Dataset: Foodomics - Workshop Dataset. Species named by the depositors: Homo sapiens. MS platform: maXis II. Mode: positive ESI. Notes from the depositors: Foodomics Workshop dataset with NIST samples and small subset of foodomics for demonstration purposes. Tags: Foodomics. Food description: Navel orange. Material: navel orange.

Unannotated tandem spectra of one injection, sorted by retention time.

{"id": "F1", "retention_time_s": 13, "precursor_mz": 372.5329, "peaks": [[192.0541, 100], [183.0497, 45], [200.0429, 29], [193.0533, 27], [201.0584, 17], [263.0608, 16], [162.0420, 12], [239.0592, 11], [245.0499, 10], [222.9801, 10], [273.0841, 10], [155.0258, 10], [173.0291, 9], [185.0301, 9], [191.0372, 9], [279.0376, 9], [161.0285, 9], [281.0739, 9]]}

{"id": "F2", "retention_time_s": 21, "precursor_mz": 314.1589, "peaks": [[255.0955, 100], [121.0625, 56], [123.0538, 52], [132.1002, 35], [86.0950, 18], [297.1113, 13], [205.0566, 10], [256.0867, 8], [164.0500, 7], [124.0396, 7], [122.0645, 6], [155.0445, 6], [136.0739, 6], [298.0856, 6], [253.0776, 6], [141.0650, 5]]}

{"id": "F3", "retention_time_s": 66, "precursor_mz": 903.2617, "peaks": [[463.1254, 100], [441.1420, 25], [464.1284, 18], [465.1254, 8], [715.1652, 5], [442.1482, 4], [697.1505, 4], [343.0819, 3], [479.0846, 2], [799.1840, 2], [698.1525, 2]]}

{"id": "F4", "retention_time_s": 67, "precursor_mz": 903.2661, "peaks": [[463.1266, 100], [464.1300, 21], [441.1425, 19], [465.1238, 9], [442.1465, 3], [715.1588, 3], [697.1563, 3], [343.0832, 3]]}

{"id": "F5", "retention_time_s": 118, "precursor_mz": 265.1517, "peaks": [[145.0274, 100], [177.0534, 95], [149.0581, 28], [117.0323, 20], [178.0576, 13], [146.0330, 5], [131.0017, 4], [134.0361, 4], [135.0393, 3]]}

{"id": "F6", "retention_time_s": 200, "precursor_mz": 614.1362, "peaks": [[599.1362, 100], [581.1277, 43], [497.1046, 43], [527.1150, 32], [509.1069, 28], [479.0927, 25], [600.1388, 24], [457.1126, 22], [429.0488, 19], [379.0807, 15], [563.1146, 14], [325.0686, 14], [409.0929, 13], [337.0699, 13], [459.0560, 12], [407.0708, 12], [531.0817, 12], [582.1263, 11]]}

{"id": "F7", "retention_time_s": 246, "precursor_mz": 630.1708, "peaks": [[303.0854, 100], [331.0995, 23], [304.0884, 20], [476.1145, 16], [325.0686, 10], [483.1104, 10], [153.0182, 9], [395.0609, 6], [177.0513, 6], [377.0556, 5], [129.0534, 5], [359.0456, 5], [465.1432, 4], [195.0300, 4], [521.0994, 4], [503.0828, 4], [85.0275, 3], [301.0718, 3]]}

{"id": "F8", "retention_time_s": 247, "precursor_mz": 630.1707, "peaks": [[303.0845, 100], [331.0975, 29], [304.0882, 16], [476.1139, 14], [153.0172, 12], [483.1107, 11], [129.0554, 8], [325.0692, 6], [377.0538, 5], [85.0280, 5], [503.0826, 5], [332.1016, 5], [359.0428, 4], [263.0535, 4], [487.1125, 4], [395.0596, 3], [207.0611, 3], [177.0527, 3]]}

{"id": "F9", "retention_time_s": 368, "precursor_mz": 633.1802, "peaks": [[633.1801, 100], [331.0993, 21], [483.1117, 4]]}

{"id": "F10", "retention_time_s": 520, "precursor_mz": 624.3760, "peaks": [[622.0293, 100], [540.0057, 10], [477.9880, 4], [558.0159, 4], [455.9865, 2]]}

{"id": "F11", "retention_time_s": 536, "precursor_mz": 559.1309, "peaks": [[559.1280, 100], [357.0697, 14], [301.0594, 9], [223.0627, 9], [225.0518, 9], [355.0710, 6], [356.0750, 6], [285.0091, 5], [287.0060, 5], [283.0426, 5], [224.0636, 4], [358.0729, 4], [227.0416, 3], [299.0616, 3], [302.0574, 3], [373.0948, 3]]}

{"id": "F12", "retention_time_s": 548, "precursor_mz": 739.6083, "peaks": [[184.0716, 100], [381.2982, 40], [306.2791, 33], [599.5028, 30], [603.5334, 27], [600.5053, 15], [337.2728, 11], [382.2995, 10], [307.2835, 6], [308.2978, 5], [265.2507, 5], [601.5128, 5], [164.0047, 5], [125.0006, 3], [339.2923, 3], [577.5167, 3], [185.0774, 3], [120.9661, 3]]}
